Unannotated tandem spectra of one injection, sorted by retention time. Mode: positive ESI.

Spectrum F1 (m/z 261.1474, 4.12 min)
DOMINANT, above 70% of base peak: 98.976
MINOR, 10-30%: 158.997 160.002 99.979 160.038 140.004 201.065 141.003 177.043
TRACE, below 10%: 159.032 177.005 201.031 200.019 226.180 201.045 116.986 219.054 226.147 141.044 178.016 220.022 201.018 158.015 220.070 220.095 200.990 54.988 178.048 244.134 159.971 208.173 113.061 243.035 56.968 199.003 177.125

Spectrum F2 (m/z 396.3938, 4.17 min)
DOMINANT, above 70% of base peak: 149.023 59.062
MAJOR, 30-70%: 379.213 396.396
MINOR, 10-30%: 101.061
TRACE, below 10%: 113.134 249.079 217.147 55.059 71.087 73.066 379.373 119.070 116.970

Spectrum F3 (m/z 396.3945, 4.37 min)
DOMINANT, above 70% of base peak: 59.063
MAJOR, 30-70%: 149.024 396.391
MINOR, 10-30%: 379.214
TRACE, below 10%: 101.062 249.076 261.151 113.131 379.301 71.087 119.069 57.072

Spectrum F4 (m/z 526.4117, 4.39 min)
DOMINANT, above 70% of base peak: 526.416
MAJOR, 30-70%: 177.090
MINOR, 10-30%: 327.189
TRACE, below 10%: 133.066 509.393 133.086 509.413 89.060 509.371 473.423 397.284 283.025

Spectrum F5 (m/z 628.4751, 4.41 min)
DOMINANT, above 70% of base peak: 628.477
MAJOR, 30-70%: 177.091
MINOR, 10-30%: 611.430
TRACE, below 10%: 355.068 371.096 415.230 371.113 133.065 355.213 485.353 453.343 611.502 593.170 207.028 415.252 297.085 119.087 223.064 267.013 285.016 529.372 281.050 439.347 445.112 570.407 355.043

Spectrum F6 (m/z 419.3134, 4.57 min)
DOMINANT, above 70% of base peak: 149.025 419.311
MAJOR, 30-70%: 275.161 360.327 85.104 71.089 127.146
MINOR, 10-30%: 366.330 183.196
TRACE, below 10%: 363.175

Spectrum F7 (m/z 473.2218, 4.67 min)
DOMINANT, above 70% of base peak: 417.159
MAJOR, 30-70%: 473.222
MINOR, 10-30%: 147.020 361.096
TRACE, below 10%: 305.034 165.031 229.002 147.117 210.991

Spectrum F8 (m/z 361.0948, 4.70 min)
DOMINANT, above 70% of base peak: 305.033
MAJOR, 30-70%: 223.053 279.114 229.002 240.986
MINOR, 10-30%: 159.083 163.076 223.062 215.146 147.026 205.040 91.057
TRACE, below 10%: 131.083 241.067 57.073 82.989 305.124 155.029 129.014

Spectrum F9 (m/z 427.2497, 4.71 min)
DOMINANT, above 70% of base peak: 427.251
MINOR, 10-30%: 179.002 247.067
TRACE, below 10%: 410.290 164.986 180.981 410.217 409.855 196.974 279.057 265.086 194.993 410.398 147.126

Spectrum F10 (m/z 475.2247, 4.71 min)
DOMINANT, above 70% of base peak: 419.164
MAJOR, 30-70%: 475.222 418.161
MINOR, 10-30%: 417.159 147.019
TRACE, below 10%: 335.180 363.103 165.029 440.321 229.000 148.022 147.115 148.125 307.124 167.042 279.110 215.087 472.760 149.032 271.204 419.272 161.034 362.203 305.030 129.015 166.040 417.820 417.181 231.007 363.199 336.184

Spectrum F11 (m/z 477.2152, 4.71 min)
DOMINANT, above 70% of base peak: 417.159
MAJOR, 30-70%: 335.178 361.097
MINOR, 10-30%: 279.115 271.206 305.034 223.052
TRACE, below 10%: 215.143 243.174 477.215 159.081 213.164 193.041 147.116 297.125

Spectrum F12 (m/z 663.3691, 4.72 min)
DOMINANT, above 70% of base peak: 663.364
MINOR, 10-30%: 605.320
TRACE, below 10%: 59.062 59.069

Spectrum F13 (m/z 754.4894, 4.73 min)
DOMINANT, above 70% of base peak: 417.157
MINOR, 10-30%: 754.488 338.339
TRACE, below 10%: 59.063 671.165 613.473 698.196

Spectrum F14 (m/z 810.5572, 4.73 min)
DOMINANT, above 70% of base peak: 338.341
MINOR, 10-30%: 473.313 417.161
TRACE, below 10%: 184.075 321.311 303.297 417.262

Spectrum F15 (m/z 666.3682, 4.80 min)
DOMINANT, above 70% of base peak: 666.366 621.308
MINOR, 10-30%: 509.181
TRACE, below 10%: 565.245 453.123 335.177 433.152

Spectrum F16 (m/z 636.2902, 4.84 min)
DOMINANT, above 70% of base peak: 619.296 621.302
MAJOR, 30-70%: 509.182
MINOR, 10-30%: 636.284 565.252 337.153 522.952 453.111
TRACE, below 10%: 619.248 341.727

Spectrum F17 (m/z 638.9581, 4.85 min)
DOMINANT, above 70% of base peak: 621.308
MAJOR, 30-70%: 509.185 565.247 622.315
MINOR, 10-30%: 453.123 223.052 335.177 279.115
TRACE, below 10%: 271.205 510.188 566.251 397.059 215.143 433.153

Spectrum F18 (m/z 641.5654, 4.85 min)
DOMINANT, above 70% of base peak: 624.318
MINOR, 10-30%: 512.193 568.255
TRACE, below 10%: 511.190 567.250 623.317 455.128 456.130 510.188

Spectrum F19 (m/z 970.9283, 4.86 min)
DOMINANT, above 70% of base peak: 621.316
MAJOR, 30-70%: 660.389 660.895
MINOR, 10-30%: 638.320 950.414 683.234 660.403 350.330
TRACE, below 10%: 683.257 970.931 643.313

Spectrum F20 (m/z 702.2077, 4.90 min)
DOMINANT, above 70% of base peak: 702.211
MAJOR, 30-70%: 644.293 371.101 355.068 445.123 429.086 643.288
MINOR, 10-30%: 341.017 667.178 281.052 223.064
TRACE, below 10%: 266.998 297.085 184.074 415.032 683.227 299.061 285.007 519.134 503.098 207.031 315.088 359.031 463.115 185.080 225.043 167.056 149.047

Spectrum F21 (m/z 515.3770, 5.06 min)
DOMINANT, above 70% of base peak: 515.383
MINOR, 10-30%: 195.035
TRACE, below 10%: 59.065 237.083 323.228

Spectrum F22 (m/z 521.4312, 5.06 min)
DOMINANT, above 70% of base peak: 521.432
MAJOR, 30-70%: 417.153
MINOR, 10-30%: 59.063 195.040
TRACE, below 10%: 379.319 196.040 147.020 55.064

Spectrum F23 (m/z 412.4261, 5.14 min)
DOMINANT, above 70% of base peak: 412.424 59.063
MINOR, 10-30%: 395.267 232.983
TRACE, below 10%: 293.005 119.086 100.115 395.403 395.249 228.236 354.373 203.124 382.261 377.373 395.374 292.946 149.023 149.134 218.027 87.045

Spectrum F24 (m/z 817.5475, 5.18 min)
DOMINANT, above 70% of base peak: 817.547
MAJOR, 30-70%: 688.397
MINOR, 10-30%: 632.332 744.460 219.174 576.272 800.521
TRACE, below 10%: 526.291 470.229 163.111 179.107 364.188 582.357 697.533 759.576 195.035 346.177 558.273 713.490 638.456 503.292

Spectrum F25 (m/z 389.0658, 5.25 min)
DOMINANT, above 70% of base peak: 195.036
MINOR, 10-30%: 116.968 371.055
TRACE, below 10%: 389.065 134.978

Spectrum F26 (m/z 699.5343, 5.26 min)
DOMINANT, above 70% of base peak: 699.531
MINOR, 10-30%: 640.452 516.467
TRACE, below 10%: 639.456 515.456 184.071 514.471 514.450 697.290 239.237 195.035 119.090

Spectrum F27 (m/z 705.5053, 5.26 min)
DOMINANT, above 70% of base peak: 184.077
MAJOR, 30-70%: 638.472 697.528 687.553
MINOR, 10-30%: 638.436 514.464 185.074
TRACE, below 10%: 697.490 86.098

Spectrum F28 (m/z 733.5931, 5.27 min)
DOMINANT, above 70% of base peak: 675.543
MINOR, 10-30%: 184.074 733.594

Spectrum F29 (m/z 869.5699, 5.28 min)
DOMINANT, above 70% of base peak: 675.545
MINOR, 10-30%: 869.568 184.071
TRACE, below 10%: 697.522 657.530

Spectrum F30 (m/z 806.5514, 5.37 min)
DOMINANT, above 70% of base peak: 806.553
MINOR, 10-30%: 661.465 184.073
TRACE, below 10%: 690.470 550.348 650.441 724.537 537.343 748.538 760.549 621.435 660.461 706.462 341.124 222.090 606.413 747.477 354.133 648.413 723.534 478.329 508.311 623.500 666.428 540.475

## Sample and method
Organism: Homo sapiens
This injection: treatment: before aromatase inhibitor therapy; material: serum; method: positive mode; time: baseline; clinical group: stopped therapy within 6 months due to arthralgia
Dataset: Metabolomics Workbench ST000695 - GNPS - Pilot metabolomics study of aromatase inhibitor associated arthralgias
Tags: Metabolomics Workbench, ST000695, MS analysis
